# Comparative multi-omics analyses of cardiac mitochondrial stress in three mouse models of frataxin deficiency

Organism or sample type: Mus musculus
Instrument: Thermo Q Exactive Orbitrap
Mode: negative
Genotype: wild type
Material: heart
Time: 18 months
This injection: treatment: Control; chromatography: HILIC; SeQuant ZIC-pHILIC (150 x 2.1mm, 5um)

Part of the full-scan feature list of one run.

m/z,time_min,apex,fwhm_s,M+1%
557.257,5.29,2.3e4,8,-
188.093,5.31,4.3e4,14,-
117.056,5.33,2.2e5,6,-
122.025,5.33,1.4e5,10,-
267.108,5.33,2.4e4,10,-
190.054,5.35,1.6e5,10,-
267.086,5.35,4.8e4,13,-
134.042,5.35,3.7e4,18,-
249.062,5.35,2.2e4,117,-
155.002,5.37,3.0e5,11,-
348.092,5.37,2.9e5,14,12
541.172,5.37,1.8e5,13,25
408.113,5.37,1.5e5,14,15
430.095,5.37,1.3e5,15,14
305.023,5.37,1.0e5,46,-
408.101,5.37,8.6e4,14,-
370.074,5.37,6.3e4,13,-
324.048,5.37,5.7e4,14,-
490.119,5.37,4.1e4,18,-
219.014,5.37,3.7e4,192,-
81.529,5.37,3.1e4,14,-
364.067,5.37,3.0e4,13,-
134.041,5.37,2.7e4,20,-
309.096,5.37,2.5e4,13,-
457.151,5.37,2.3e4,6,-
133.015,5.37,2.2e4,25,-
208.000,5.37,2.1e4,167,-
246.981,5.39,1.3e5,75,-
149.988,5.39,8.1e4,84,-
263.012,5.39,8.1e4,50,-
100.961,5.39,7.4e4,97,-
85.004,5.39,4.2e4,115,-
288.072,5.39,4.0e4,11,-
141.011,5.39,3.3e4,59,-
119.030,5.39,3.0e4,66,-
107.036,5.39,2.5e4,16,-
124.991,5.39,2.4e4,6,-
637.159,5.39,2.4e4,19,-
452.077,5.39,2.3e4,14,-
151.008,5.39,2.2e4,38,-
366.014,5.39,2.2e4,15,-
116.972,5.41,2.8e5,147,-
178.051,5.41,1.5e5,11,-
118.969,5.41,9.0e4,149,-
352.104,5.41,7.9e4,103,-
326.126,5.41,6.3e4,9,-
540.175,5.41,5.0e4,11,-
176.981,5.41,3.1e4,80,-
238.994,5.41,2.9e4,20,-
406.051,5.41,2.7e4,20,-
326.267,5.41,2.5e4,10,-
137.987,5.41,2.3e4,22,-
198.975,5.43,5.9e4,20,-
345.015,5.43,5.8e4,48,-
490.102,5.43,3.6e4,15,-
409.104,5.43,2.6e4,23,-
299.006,5.43,2.5e4,24,-
109.001,5.45,5.4e4,23,-
168.005,5.48,5.2e4,10,-
410.987,5.48,3.1e4,48,-
434.108,5.48,2.1e4,38,-
155.002,5.50,2.9e5,20,-
133.992,5.50,6.8e4,10,-
201.113,5.50,4.3e4,13,-
134.053,5.50,3.8e4,18,-
280.978,5.50,3.2e4,44,-
137.967,5.50,2.6e4,32,-
258.984,5.50,2.6e4,73,-
124.015,5.50,2.2e4,189,-
247.118,5.52,7.7e4,12,-
172.021,5.52,4.0e4,12,-
320.971,5.52,2.2e4,73,-
197.043,5.54,1.5e5,13,-
170.024,5.54,1.2e5,12,-
368.977,5.54,2.5e4,73,-
153.981,5.58,3.8e4,12,-
109.001,5.61,4.7e4,25,-
352.945,5.61,2.6e4,79,-
151.009,5.61,2.1e4,40,-
218.049,5.63,7.6e4,12,-
181.009,5.67,1.6e5,89,-
328.984,5.67,5.3e4,64,-
183.006,5.67,3.1e4,19,-
100.986,5.67,2.9e4,93,-
194.049,5.70,5.3e4,15,-
188.071,5.70,4.1e4,9,-
210.008,5.72,5.9e4,11,-
201.124,5.72,2.3e4,11,-
143.991,5.74,1.3e5,133,-
113.049,5.76,3.5e4,11,-
262.955,5.76,3.0e4,64,-
119.039,5.76,2.5e4,21,-
174.992,5.76,2.2e4,93,-
220.944,5.78,2.6e4,115,-
286.974,5.81,4.7e4,101,-
186.113,5.81,4.2e4,12,-
340.987,5.81,2.2e4,52,-
151.021,5.81,2.1e4,89,-
125.900,5.83,3.7e4,36,-
231.135,5.83,2.5e4,15,-
